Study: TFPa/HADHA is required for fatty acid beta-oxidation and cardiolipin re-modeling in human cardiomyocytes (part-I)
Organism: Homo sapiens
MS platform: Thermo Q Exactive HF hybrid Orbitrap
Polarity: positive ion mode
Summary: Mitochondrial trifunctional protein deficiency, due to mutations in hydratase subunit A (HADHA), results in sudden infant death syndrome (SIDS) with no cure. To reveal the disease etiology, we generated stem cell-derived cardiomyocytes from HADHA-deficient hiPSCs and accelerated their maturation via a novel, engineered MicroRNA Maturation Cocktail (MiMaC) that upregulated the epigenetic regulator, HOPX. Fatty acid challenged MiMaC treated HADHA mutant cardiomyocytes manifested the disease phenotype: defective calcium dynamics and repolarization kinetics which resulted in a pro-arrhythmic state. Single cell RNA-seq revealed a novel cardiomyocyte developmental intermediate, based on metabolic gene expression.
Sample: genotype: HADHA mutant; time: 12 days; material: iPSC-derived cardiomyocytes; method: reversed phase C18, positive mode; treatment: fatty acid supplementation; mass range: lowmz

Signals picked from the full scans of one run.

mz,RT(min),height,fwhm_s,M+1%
354.3367,2.46,4.3e5,5,39
430.2746,2.47,5.1e5,3,-
414.1611,2.47,2.3e5,5,-
416.1580,2.47,1.8e5,4,-
174.1277,2.47,1.8e5,2,-
376.3184,2.48,3.0e5,3,-
164.9205,2.52,1.9e5,28,-
353.2662,2.53,3.3e5,3,9
130.1613,2.53,1.9e5,9,-
423.4307,2.54,2.0e6,3,27
214.1010,2.54,6.4e5,38,-
305.2645,2.56,4.4e5,4,-
480.4047,2.56,2.5e5,7,-
282.2606,2.57,2.3e5,4,-
480.3373,2.58,1.2e6,3,39
429.2974,2.58,1.0e6,3,27
551.5510,2.58,8.5e5,3,44
240.6723,2.58,5.9e5,3,31
265.2524,2.58,2.8e5,4,25
379.2819,2.59,4.6e5,3,-
434.1714,2.61,1.9e5,3,-
131.1627,2.61,7.9e5,2,-
214.1052,2.63,3.0e5,31,-
356.3521,2.65,2.2e5,3,15
419.2765,2.65,3.6e5,3,18
414.3213,2.65,2.6e5,3,-
259.1473,2.66,3.7e5,6,-
135.0838,2.67,2.5e5,16,-
174.1276,2.70,2.6e5,4,-
347.2480,2.70,2.6e5,4,24
341.3524,2.71,4.3e5,3,23
270.2790,2.72,1.3e6,3,18
379.2817,2.72,7.1e5,3,-
520.3685,2.72,4.3e5,3,37
308.2948,2.72,3.6e5,3,19
214.0704,2.74,2.0e5,3,-
141.0004,2.75,2.2e6,13,-
214.0991,2.75,4.9e5,16,-
214.0738,2.75,2.6e5,16,-
131.1623,2.77,9.6e5,3,-
